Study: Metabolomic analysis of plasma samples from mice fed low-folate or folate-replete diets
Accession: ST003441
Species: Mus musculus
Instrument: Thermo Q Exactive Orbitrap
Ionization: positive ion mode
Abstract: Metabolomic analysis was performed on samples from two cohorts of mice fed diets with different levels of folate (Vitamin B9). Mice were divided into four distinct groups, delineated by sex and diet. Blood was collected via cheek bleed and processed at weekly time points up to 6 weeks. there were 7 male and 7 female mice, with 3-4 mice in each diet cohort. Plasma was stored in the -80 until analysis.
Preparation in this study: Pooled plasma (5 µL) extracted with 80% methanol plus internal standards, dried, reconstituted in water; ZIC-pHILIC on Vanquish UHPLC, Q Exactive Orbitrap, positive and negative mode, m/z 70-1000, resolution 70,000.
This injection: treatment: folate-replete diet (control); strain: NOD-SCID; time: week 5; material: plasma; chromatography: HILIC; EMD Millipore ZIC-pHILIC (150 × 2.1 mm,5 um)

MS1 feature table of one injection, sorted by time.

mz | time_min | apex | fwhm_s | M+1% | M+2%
166.123 | 2.91 | 9.4e4 | 12 | - | -
92.638 | 2.91 | 8.1e4 | 10 | - | -
208.155 | 2.93 | 2.1e5 | 38 | - | -
786.657 | 2.93 | 1.6e5 | 22 | - | -
139.087 | 2.93 | 1.6e5 | 30 | - | -
202.107 | 2.93 | 1.4e5 | 35 | - | -
181.061 | 2.93 | 1.1e5 | 13 | - | -
237.123 | 2.93 | 1.1e5 | 29 | - | -
271.166 | 2.93 | 9.1e4 | 14 | - | -
149.096 | 2.93 | 9.1e4 | 22 | - | -
146.060 | 2.93 | 7.4e4 | 12 | - | -
849.770 | 2.93 | 7.4e4 | 19 | - | -
217.107 | 2.95 | 4.3e5 | 42 | - | -
105.033 | 2.95 | 1.7e5 | 20 | - | -
204.187 | 2.95 | 1.5e5 | 7 | - | -
206.175 | 2.95 | 1.4e5 | 20 | - | -
87.063 | 2.95 | 1.1e5 | 20 | - | -
155.070 | 2.95 | 8.6e4 | 11 | - | -
109.076 | 2.95 | 8.0e4 | 7 | - | -
235.119 | 2.97 | 4.9e5 | 16 | - | -
130.065 | 2.97 | 3.4e5 | 55 | - | -
180.066 | 2.97 | 2.0e5 | 18 | - | -
155.082 | 2.97 | 1.1e5 | 32 | - | -
234.083 | 2.97 | 6.4e4 | 8 | - | -
144.066 | 2.99 | 3.5e5 | 25 | - | -
192.069 | 2.99 | 2.3e5 | 22 | - | -
402.212 | 2.99 | 2.3e5 | 16 | - | -
153.091 | 2.99 | 1.6e5 | 77 | - | -
135.107 | 2.99 | 1.6e5 | 54 | - | -
830.410 | 2.99 | 1.1e5 | 8 | - | -
167.034 | 2.99 | 1.1e5 | 87 | - | -
226.107 | 2.99 | 1.0e5 | 104 | - | -
430.380 | 2.99 | 9.5e4 | 44 | - | -
297.153 | 2.99 | 8.5e4 | 6 | - | -
92.732 | 2.99 | 7.0e4 | 30 | - | -
127.050 | 3.01 | 2.6e5 | 19 | - | -
836.744 | 3.01 | 1.4e5 | 32 | - | -
92.082 | 3.01 | 1.2e5 | 10 | - | -
311.269 | 3.01 | 1.2e5 | 42 | - | -
421.199 | 3.01 | 6.7e4 | 6 | - | -
96.064 | 3.01 | 5.9e4 | 17 | - | -
804.403 | 3.03 | 1.6e5 | 16 | - | -
150.121 | 3.03 | 1.1e5 | 49 | - | -
691.620 | 3.03 | 8.5e4 | 6 | - | -
394.189 | 3.03 | 8.2e4 | 32 | - | -
227.103 | 3.03 | 7.1e4 | 8 | - | -
157.083 | 3.03 | 7.0e4 | 27 | - | -
170.081 | 3.03 | 6.6e4 | 11 | - | -
840.732 | 3.05 | 2.2e5 | 17 | - | -
92.639 | 3.05 | 1.2e5 | 11 | - | -
204.069 | 3.05 | 1.1e5 | 19 | - | -
269.090 | 3.05 | 9.7e4 | 16 | - | -
794.603 | 3.05 | 8.2e4 | 8 | - | -
165.091 | 3.05 | 7.7e4 | 13 | - | -
212.084 | 3.07 | 4.3e5 | 55 | - | -
154.050 | 3.07 | 3.5e5 | 14 | - | -
843.069 | 3.07 | 2.8e5 | 13 | - | -
136.039 | 3.07 | 2.7e5 | 14 | - | -
212.013 | 3.07 | 1.7e5 | 66 | - | -
843.404 | 3.07 | 1.7e5 | 12 | - | -
200.083 | 3.07 | 1.7e5 | 20 | - | -
212.081 | 3.07 | 1.6e5 | 12 | - | -
264.123 | 3.07 | 1.0e5 | 11 | - | -
92.602 | 3.07 | 9.4e4 | 8 | - | -
185.117 | 3.07 | 9.0e4 | 19 | - | -
135.061 | 3.07 | 8.8e4 | 13 | - | -
140.071 | 3.07 | 8.1e4 | 20 | - | -
804.736 | 3.07 | 7.9e4 | 11 | - | -
122.096 | 3.07 | 6.9e4 | 8 | - | -
135.144 | 3.07 | 6.7e4 | 6 | - | -
798.065 | 3.07 | 6.4e4 | 11 | - | -
157.170 | 3.09 | 4.0e5 | 51 | - | -
247.173 | 3.09 | 2.6e5 | 20 | - | -
621.563 | 3.09 | 2.5e5 | 13 | - | -
205.097 | 3.09 | 1.5e5 | 18 | - | -
92.676 | 3.09 | 9.3e4 | 16 | - | -
228.123 | 3.09 | 9.1e4 | 17 | - | -
138.055 | 3.09 | 8.9e4 | 55 | - | -
229.118 | 3.09 | 8.9e4 | 42 | - | -
212.104 | 3.11 | 2.7e5 | 23 | - | -
135.096 | 3.11 | 1.6e5 | 23 | - | -
841.400 | 3.11 | 1.5e5 | 24 | - | -
225.110 | 3.11 | 1.4e5 | 22 | - | -
815.748 | 3.11 | 1.3e5 | 19 | - | -
193.159 | 3.11 | 1.1e5 | 107 | - | -
123.080 | 3.11 | 9.4e4 | 12 | - | -
634.340 | 3.11 | 9.3e4 | 26 | - | -
87.623 | 3.11 | 7.7e4 | 69 | - | -
171.076 | 3.11 | 7.4e4 | 6 | - | -
92.822 | 3.11 | 6.8e4 | 12 | - | -
315.253 | 3.11 | 6.1e4 | 11 | - | -
229.097 | 3.13 | 2.1e5 | 18 | - | -
125.096 | 3.13 | 1.5e5 | 36 | - | -
140.034 | 3.13 | 1.2e5 | 14 | - | -
143.082 | 3.13 | 1.2e5 | 105 | - | -
97.040 | 3.13 | 1.1e5 | 94 | - | -
191.053 | 3.13 | 1.0e5 | 12 | - | -
220.108 | 3.13 | 8.1e4 | 16 | - | -
441.225 | 3.13 | 7.7e4 | 10 | - | -
98.060 | 3.13 | 7.6e4 | 20 | - | -
